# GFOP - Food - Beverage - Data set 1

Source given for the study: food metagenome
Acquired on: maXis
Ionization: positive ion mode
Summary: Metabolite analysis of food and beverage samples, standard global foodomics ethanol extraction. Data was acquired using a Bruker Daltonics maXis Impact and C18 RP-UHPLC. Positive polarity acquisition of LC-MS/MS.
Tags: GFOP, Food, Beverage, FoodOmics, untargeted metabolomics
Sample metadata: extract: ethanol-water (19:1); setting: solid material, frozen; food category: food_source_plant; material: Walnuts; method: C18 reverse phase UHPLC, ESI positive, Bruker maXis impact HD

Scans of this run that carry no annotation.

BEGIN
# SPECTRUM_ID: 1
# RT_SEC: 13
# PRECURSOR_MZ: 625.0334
[280.0916,34]
[393.9724,22]
[475.9946,26]
[477.9890,49]
[540.0066,113]
[543.1321,38]
[558.0179,48]
[622.0289,999]
[623.0326,178]
END

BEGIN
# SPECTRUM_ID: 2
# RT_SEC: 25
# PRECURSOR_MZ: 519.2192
[160.0762,999]
[161.0795,117]
[177.1027,124]
END

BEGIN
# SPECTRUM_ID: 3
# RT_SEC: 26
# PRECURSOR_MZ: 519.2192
[160.0762,999]
[161.0793,114]
[177.1029,116]
END

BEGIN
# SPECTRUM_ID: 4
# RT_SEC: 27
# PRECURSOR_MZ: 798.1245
[160.0761,999]
[161.0791,118]
[177.1028,224]
[178.1055,27]
[622.0302,204]
[623.0326,26]
END

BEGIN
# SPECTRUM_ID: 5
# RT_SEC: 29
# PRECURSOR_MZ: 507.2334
[107.0486,118]
[120.0823,155]
[149.0594,262]
[160.0760,999]
[161.0787,79]
[166.0873,394]
[167.0914,44]
[177.1034,100]
END

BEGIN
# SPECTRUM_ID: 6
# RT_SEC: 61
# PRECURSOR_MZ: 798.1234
[160.0759,999]
[161.0777,114]
[177.1018,228]
[178.1067,44]
[622.0267,97]
[623.0378,32]
END

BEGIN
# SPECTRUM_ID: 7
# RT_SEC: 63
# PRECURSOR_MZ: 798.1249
[160.0766,999]
[161.0785,139]
[177.1023,242]
[178.1059,24]
[622.0259,192]
[623.0295,48]
END

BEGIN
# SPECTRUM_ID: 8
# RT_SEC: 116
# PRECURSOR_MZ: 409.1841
[176.0806,55]
[339.1413,842]
[340.1472,163]
[341.1476,49]
[409.1840,999]
END

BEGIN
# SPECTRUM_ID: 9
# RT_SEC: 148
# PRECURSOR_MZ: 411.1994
[136.0636,124]
[162.0404,29]
[173.1303,28]
[203.0532,77]
[411.1997,999]
END

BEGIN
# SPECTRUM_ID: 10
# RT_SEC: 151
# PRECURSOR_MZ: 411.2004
[136.0624,976]
[137.0627,73]
[162.0415,631]
[203.0542,81]
[281.0996,390]
[282.1000,46]
[393.1858,50]
[411.2002,999]
END

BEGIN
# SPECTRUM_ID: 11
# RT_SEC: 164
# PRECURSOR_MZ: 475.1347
[106.0304,72]
[124.0396,385]
[127.0360,22]
[128.0511,53]
[146.0604,999]
[147.0635,116]
[190.0518,38]
[250.0707,82]
[251.0770,21]
[268.0807,365]
[269.0854,59]
[286.0935,157]
[287.0893,24]
END

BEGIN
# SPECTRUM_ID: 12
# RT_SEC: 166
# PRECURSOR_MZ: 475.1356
[106.0283,60]
[109.0298,34]
[124.0395,399]
[125.0424,53]
[146.0602,999]
[147.0640,75]
[151.0745,21]
[190.0505,46]
[250.0707,65]
[268.0813,367]
[269.0867,77]
[286.0910,138]
[287.0961,21]
END
